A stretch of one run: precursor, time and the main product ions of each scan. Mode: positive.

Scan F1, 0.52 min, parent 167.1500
strong (>30%): 84.959 167.154
medium (5-30%): 102.970 120.980 143.996
weak (<5%): 125.986

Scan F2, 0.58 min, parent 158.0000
strong (>30%): 97.007 106.992 125.002
medium (5-30%): 78.997
weak (<5%): 111.968 116.961 134.972 148.018 158.002

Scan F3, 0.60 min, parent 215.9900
strong (>30%): 157.025 192.977
medium (5-30%): 84.960 132.902 174.903 182.902 210.987
weak (<5%): 133.905 164.997 215.992

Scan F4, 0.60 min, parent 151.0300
strong (>30%): 100.024 105.003 106.976 118.983 127.989 128.019
medium (5-30%): 82.014 86.992 107.977 109.978 110.008 115.981 118.034 146.029

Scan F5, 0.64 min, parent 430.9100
strong (>30%): 378.083 396.101 413.144 413.239
medium (5-30%): 109.065 112.066 221.043 292.840 374.034

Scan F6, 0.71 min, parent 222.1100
strong (>30%): 180.901 222.111
medium (5-30%): 119.049 138.055 163.075 178.121 198.886 198.911 204.101
weak (<5%): 144.065 152.905 167.892 178.085 204.064

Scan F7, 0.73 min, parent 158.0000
strong (>30%): 84.959 97.007 106.992 125.002
medium (5-30%): 78.997 102.970 120.980
weak (<5%): 130.007 143.996 158.002

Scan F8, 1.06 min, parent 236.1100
strong (>30%): 159.065
medium (5-30%): 218.116 236.106
weak (<5%): 117.054 190.085

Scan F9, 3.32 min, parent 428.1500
strong (>30%): 301.106 347.112 365.122 375.105 375.145 393.115 393.156 411.127 428.145
medium (5-30%): 285.111 315.120 319.117 329.101 357.132

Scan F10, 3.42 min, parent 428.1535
strong (>30%): 329.101 347.112 365.122 375.104 375.147 393.114 393.155 411.126 428.148
medium (5-30%): 259.096 287.091 305.100 333.096 347.149

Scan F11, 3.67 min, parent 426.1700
strong (>30%): 327.122 345.132 363.144 373.127 391.099 391.141 409.109 409.154
medium (5-30%): 99.044 285.111 299.125 345.096 355.116 363.104

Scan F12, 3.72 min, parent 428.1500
strong (>30%): 301.106 319.116 329.104 329.131 347.111 347.148 357.133 365.122 375.103 375.144 393.113 393.162 411.120 411.166

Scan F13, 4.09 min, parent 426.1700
strong (>30%): 299.126 327.122 345.133 363.143 373.126 391.098 391.138 409.151
medium (5-30%): 283.131 285.111 317.137 363.105 373.165 391.177

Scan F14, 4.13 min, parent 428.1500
strong (>30%): 273.112 301.105 329.137 347.111 347.149 357.130 365.120 375.100 375.145 393.109 393.159 411.120 428.147
medium (5-30%): 319.117

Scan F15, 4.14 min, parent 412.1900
strong (>30%): 160.071 331.116 349.127 359.114 359.149 377.119 377.166 395.127
medium (5-30%): 173.096 285.111 313.142 317.100 341.138 395.171

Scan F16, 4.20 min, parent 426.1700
strong (>30%): 327.121 345.132 363.144 373.125 373.167 391.137 409.150
medium (5-30%): 199.111 257.117 271.095 299.126 317.136 331.116 391.099

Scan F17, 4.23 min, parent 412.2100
strong (>30%): 160.071 412.207
medium (5-30%): 313.143 331.116 331.153 349.127 359.113 359.149 377.118 377.164 394.195 395.128
weak (<5%): 349.164 395.171

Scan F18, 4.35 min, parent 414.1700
strong (>30%): 315.121 319.116 333.132 343.154 351.143 361.126 361.164 379.137 379.183 397.149
medium (5-30%): 245.116 273.111 301.105 379.098

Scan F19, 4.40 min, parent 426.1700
strong (>30%): 327.122 345.132 363.143 373.126 373.164 391.137 409.148
medium (5-30%): 243.101 257.116 285.111 285.147 299.125 313.105 331.116

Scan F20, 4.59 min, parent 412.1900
strong (>30%): 331.116 331.153 349.126 359.110 359.148 377.121 377.159 395.126 395.170
medium (5-30%): 243.100 285.111 303.121 341.137 349.165

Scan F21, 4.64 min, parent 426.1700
strong (>30%): 345.132 363.142 373.126 373.164 391.136 409.147
medium (5-30%): 285.111 299.126 303.121 317.137 327.121 331.115 349.127 391.176

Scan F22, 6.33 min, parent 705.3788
strong (>30%): 138.102 208.107
medium (5-30%): 180.112 705.376

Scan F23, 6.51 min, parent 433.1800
strong (>30%): 105.069 119.085 135.080 147.080 163.075 175.111 185.096 191.106 205.085 225.127 355.153 369.166 387.180 415.174

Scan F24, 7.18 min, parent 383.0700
strong (>30%): 289.132 383.074
medium (5-30%): 303.147
weak (<5%): 287.117 288.125

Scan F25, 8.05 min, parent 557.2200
strong (>30%): 281.098 557.212
medium (5-30%): 195.062 299.109 367.134 385.144 453.169 471.184
weak (<5%): 172.044 206.179 488.739

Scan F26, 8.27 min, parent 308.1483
strong (>30%): 116.052 172.115 308.148
weak (<5%): 137.041 204.087

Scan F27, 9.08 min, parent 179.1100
strong (>30%): 179.106
medium (5-30%): 151.075
weak (<5%): 91.054 105.070 119.048 119.085 123.080 133.064 161.096 163.139

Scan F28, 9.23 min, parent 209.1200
strong (>30%): 84.959
medium (5-30%): 85.963 102.970 120.980 125.986 126.989 143.996 145.000 150.066 209.116
weak (<5%): 162.006

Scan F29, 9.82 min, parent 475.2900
strong (>30%): 251.046 307.108 363.171
medium (5-30%): 417.252 419.233
weak (<5%): 81.070 83.049

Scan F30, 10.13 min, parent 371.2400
strong (>30%): 371.240
medium (5-30%): 171.062 197.041 253.103 315.103
weak (<5%): 95.085 152.051 153.052 175.060 259.042 271.114 311.163 313.234 325.220

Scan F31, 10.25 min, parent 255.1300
strong (>30%): 130.159
medium (5-30%): 156.138
weak (<5%): 83.085

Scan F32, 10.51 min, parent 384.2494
strong (>30%): 384.250
weak (<5%): 88.075 250.177 267.118 268.122 278.219 282.138 327.140 328.144

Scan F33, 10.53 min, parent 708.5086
strong (>30%): 439.201 495.264 551.327 607.389 663.453
medium (5-30%): 327.077 383.137
weak (<5%): 81.052 135.997 495.326

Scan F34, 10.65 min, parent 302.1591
strong (>30%): 116.052 165.978 172.115 302.159
medium (5-30%): 95.085 155.142 166.980 204.087 206.103 270.039
weak (<5%): 89.042 128.143 151.111 183.988

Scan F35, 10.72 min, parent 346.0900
strong (>30%): 346.087
medium (5-30%): 90.976
weak (<5%): 109.100 159.119 269.188

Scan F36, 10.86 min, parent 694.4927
strong (>30%): 383.139 439.201 495.264 551.326 607.389 663.451
medium (5-30%): 327.075

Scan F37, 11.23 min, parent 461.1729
strong (>30%): 91.054
medium (5-30%): 152.982
weak (<5%): 95.085 109.101 112.063 172.114

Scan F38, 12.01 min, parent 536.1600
strong (>30%): 299.060
medium (5-30%): 91.057 149.044 167.055 239.094 281.050 283.029 344.975 359.027 415.035
weak (<5%): 221.083 223.063 225.042 503.105

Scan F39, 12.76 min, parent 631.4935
strong (>30%): 418.249 474.311 530.373 586.436
medium (5-30%): 306.124 362.186

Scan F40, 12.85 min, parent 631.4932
strong (>30%): 418.249 474.311 530.373 586.436
medium (5-30%): 306.124 362.186

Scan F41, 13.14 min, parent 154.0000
strong (>30%): 90.000 101.011
medium (5-30%): 89.002 98.007 99.005 110.015 112.966 113.016 117.959 119.956 130.977 130.989 137.967 148.977

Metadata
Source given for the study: environmental samples
MS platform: Q Exactive
Preparation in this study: Soil water solid phase extraction (PPL), eluted with methanol; reverse phase C18 LC-MS/MS, Q Exactive, positive electrospray.
Study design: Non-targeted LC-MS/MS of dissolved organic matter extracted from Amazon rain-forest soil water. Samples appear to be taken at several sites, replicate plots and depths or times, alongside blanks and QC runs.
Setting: Amazon rain-forest soil
Extract: solid phase extraction (PPL), methanol
Method: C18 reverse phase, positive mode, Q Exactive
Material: soil dissolved organic matter
Title: Soil DOM
Tags: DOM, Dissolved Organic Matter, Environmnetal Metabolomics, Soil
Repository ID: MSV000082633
